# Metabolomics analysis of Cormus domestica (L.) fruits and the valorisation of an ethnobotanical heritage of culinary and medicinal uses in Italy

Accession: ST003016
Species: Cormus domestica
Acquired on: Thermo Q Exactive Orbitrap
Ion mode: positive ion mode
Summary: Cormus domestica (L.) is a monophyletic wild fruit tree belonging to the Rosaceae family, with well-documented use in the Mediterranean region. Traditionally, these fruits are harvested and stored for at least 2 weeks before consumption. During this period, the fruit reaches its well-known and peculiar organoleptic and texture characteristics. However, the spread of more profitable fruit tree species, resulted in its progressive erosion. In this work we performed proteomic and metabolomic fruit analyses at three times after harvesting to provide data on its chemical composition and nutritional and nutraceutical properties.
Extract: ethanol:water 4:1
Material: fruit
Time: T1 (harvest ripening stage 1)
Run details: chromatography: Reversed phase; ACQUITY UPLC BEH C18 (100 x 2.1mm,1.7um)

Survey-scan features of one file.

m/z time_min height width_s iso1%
408.308 10.84 6.2e6 2 24
228.195 10.84 3.5e6 2 13
250.177 10.85 3.2e6 2 13
177.980 10.86 1.7e6 16 -
475.412 10.86 1.5e6 4 33
141.958 10.86 1.2e6 3 -
524.370 10.86 2.8e6 2 30
546.352 10.86 2.2e6 2 38
281.662 10.86 1.0e6 2 -
406.328 10.88 1.7e6 3 27
377.211 10.88 9.8e5 6 -
296.295 10.89 8.0e6 3 21
305.245 10.89 1.7e6 2 -
323.255 10.89 2.4e6 2 19
339.287 10.91 1.2e6 2 -
408.308 10.91 3.3e6 2 28
228.196 10.91 2.1e6 2 -
250.177 10.91 1.9e6 2 -
406.252 10.92 1.1e6 2 35
379.318 10.92 5.0e6 2 21
367.281 10.92 1.7e6 3 23
507.269 10.92 1.3e6 3 28
351.287 10.93 1.0e6 2 -
162.992 10.93 9.9e5 14 -
306.276 10.94 4.2e6 3 -
284.294 10.94 3.6e6 2 -
417.370 10.94 3.0e6 2 29
349.271 10.94 1.4e6 3 25
413.302 10.96 8.7e6 4 31
429.276 10.96 1.3e6 4 28
408.347 10.96 1.2e6 4 27
327.220 10.96 3.0e6 2 15
341.200 10.96 1.5e6 2 -
625.587 10.96 1.4e6 2 43
491.407 10.97 1.1e6 5 33
383.213 10.97 1.0e6 2 -
125.986 10.97 4.0e6 18 -
447.380 10.97 2.2e6 2 28
467.243 10.99 1.5e6 2 33
487.412 11.00 1.0e6 2 33
508.581 11.00 1.7e6 3 42
381.297 11.01 3.0e6 2 23
367.215 11.02 1.9e6 2 -
321.210 11.02 1.3e6 2 -
389.197 11.02 1.2e6 2 -
141.958 11.02 1.1e6 1 -
395.214 11.02 1.1e6 2 -
377.202 11.02 1.0e6 2 -
353.236 11.02 2.5e6 2 20
345.176 11.02 1.1e6 2 -
499.202 11.03 2.2e6 2 33
549.240 11.03 1.7e6 2 33
103.315 11.03 1.6e6 2 -
89.280 11.03 1.3e6 2 -
89.282 11.03 1.2e6 2 -
819.516 11.03 1.1e6 2 -
491.285 11.03 1.1e6 2 -
163.039 11.03 9.4e6 2 10
464.373 11.03 9.1e6 2 31
181.049 11.03 8.0e6 2 9
279.159 11.03 6.6e6 3 15
475.236 11.03 5.5e6 2 31
422.326 11.03 3.2e6 2 25
121.028 11.03 2.3e6 2 -
722.569 11.03 1.9e6 2 42
410.257 11.03 1.9e6 1 -
507.262 11.03 1.8e6 2 23
113.132 11.03 1.7e6 2 -
478.388 11.03 1.4e6 2 36
798.586 11.03 1.3e6 1 55
71.086 11.03 1.3e6 3 -
459.258 11.03 1.1e6 2 -
466.352 11.03 1.0e6 2 -
491.209 11.03 1.0e6 2 -
640.586 11.03 9.8e5 2 55
167.033 11.04 2.5e6 2 -
141.958 11.04 1.1e6 2 -
71.084 11.04 9.7e5 3 -
439.357 11.04 5.4e6 2 35
432.368 11.04 3.1e6 2 -
400.341 11.04 2.3e6 2 -
143.070 11.04 1.7e6 3 -
191.179 11.04 1.4e6 2 -
400.272 11.04 1.3e6 2 63
101.060 11.04 1.2e6 2 -
468.305 11.04 9.6e5 2 -
461.284 11.05 7.1e6 2 26
455.267 11.05 6.1e6 2 24
430.388 11.05 4.4e6 2 23
259.190 11.05 3.5e6 2 18
521.359 11.05 2.7e6 2 34
402.358 11.05 1.7e6 2 -
479.234 11.05 1.7e6 2 -
439.290 11.05 1.4e6 2 -
390.289 11.05 1.3e6 2 -
175.096 11.05 1.2e6 2 -
593.275 11.05 1.1e6 3 41
499.378 11.05 1.0e6 2 -
409.271 11.05 7.4e6 3 23
781.543 11.05 2.6e6 2 49
825.569 11.05 1.8e6 2 49
98.323 11.05 1.4e6 2 -
273.206 11.05 1.3e6 2 -
737.517 11.06 3.7e6 2 44
693.490 11.07 4.9e6 2 40
732.561 11.07 1.4e6 2 48
649.464 11.07 6.0e6 2 41
688.535 11.07 2.0e6 2 41
141.958 11.07 1.2e6 4 -
644.509 11.08 2.3e6 2 41
600.483 11.08 2.2e6 2 35
568.427 11.08 1.1e6 2 43
561.412 11.08 8.1e6 2 34
605.438 11.08 8.0e6 2 38
473.360 11.08 2.7e6 2 28
556.457 11.08 1.3e6 2 -
517.386 11.09 6.0e6 2 37
338.341 11.09 1.5e6 2 26
939.594 11.09 1.2e6 2 67
407.313 11.10 1.2e6 2 -
449.289 11.11 6.6e6 2 28
487.245 11.11 1.1e6 2 -
861.548 11.11 1.0e6 2 59
536.612 11.11 2.0e6 3 43
358.308 11.11 2.0e6 2 25
338.284 11.11 1.4e6 2 26
317.245 11.12 9.5e5 2 -
141.958 11.13 1.2e6 6 -
104.107 11.14 1.9e6 2 -
668.618 11.14 1.2e6 2 41
162.992 11.16 9.6e5 12 -
429.333 11.17 1.5e6 2 27
324.326 11.19 4.5e6 2 23
346.308 11.19 3.6e6 2 23
206.071 11.20 1.0e6 57 -
141.958 11.23 1.2e6 3 -
350.341 11.24 1.5e6 2 29
204.056 11.25 4.2e6 183 -
334.308 11.25 1.9e6 3 -
312.326 11.25 1.8e6 3 25
485.360 11.25 1.2e6 2 35
419.315 11.26 8.8e6 6 26
133.065 11.26 2.1e6 2 -
355.252 11.26 1.2e6 2 -
478.389 11.26 2.5e6 7 37
553.407 11.27 1.1e6 3 43
457.271 11.28 1.8e6 7 -
141.958 11.28 1.2e6 3 -
149.023 11.29 2.2e6 4 -
464.373 11.29 2.1e6 8 30
383.399 11.30 3.0e6 2 23
778.632 11.30 1.1e6 2 52
397.415 11.30 1.1e6 2 -
376.297 11.31 3.2e6 2 26
579.422 11.31 2.0e6 2 34
422.294 11.31 1.8e6 2 -
697.658 11.31 1.7e6 2 50
428.311 11.31 1.5e6 2 38
441.372 11.31 4.1e6 2 29
149.023 11.32 2.5e6 2 -
431.349 11.33 2.6e6 2 32
433.330 11.33 1.0e6 6 -
455.313 11.34 3.8e6 6 32
409.328 11.34 1.2e6 2 -
437.302 11.35 1.1e6 2 -
485.360 11.36 1.4e6 2 29
141.958 11.36 1.2e6 5 -
905.756 11.36 1.1e6 25 -
621.307 11.36 3.2e6 2 46
185.042 11.37 7.0e6 188 -
405.333 11.40 2.5e6 2 25
149.023 11.41 2.0e6 7 -
141.958 11.41 1.1e6 2 -
485.360 11.41 3.6e6 2 35
557.438 11.41 1.2e6 2 35
513.412 11.42 2.0e6 2 31
469.386 11.43 2.6e6 2 27
431.349 11.43 2.7e6 2 29
425.360 11.44 2.5e6 2 31
381.333 11.44 1.2e6 2 -
162.991 11.44 1.0e6 4 -
162.991 11.47 1.1e6 4 -
141.958 11.47 1.2e6 4 -
427.378 11.49 6.7e6 2 27
465.334 11.49 2.3e6 3 29
444.404 11.49 2.2e6 2 32
472.435 11.49 1.7e6 2 28
352.357 11.50 2.6e6 2 30
374.339 11.50 2.0e6 2 21
149.023 11.50 1.5e6 3 -
385.367 11.50 1.0e6 2 -
536.165 11.50 1.9e6 2 42
141.958 11.50 1.1e6 2 -
541.120 11.50 1.1e6 2 53
437.323 11.52 1.3e6 2 -
133.065 11.52 1.1e6 2 -
447.344 11.53 3.6e6 5 26
469.328 11.53 3.5e6 2 34
141.958 11.53 1.2e6 6 -
411.383 11.53 1.0e6 3 -
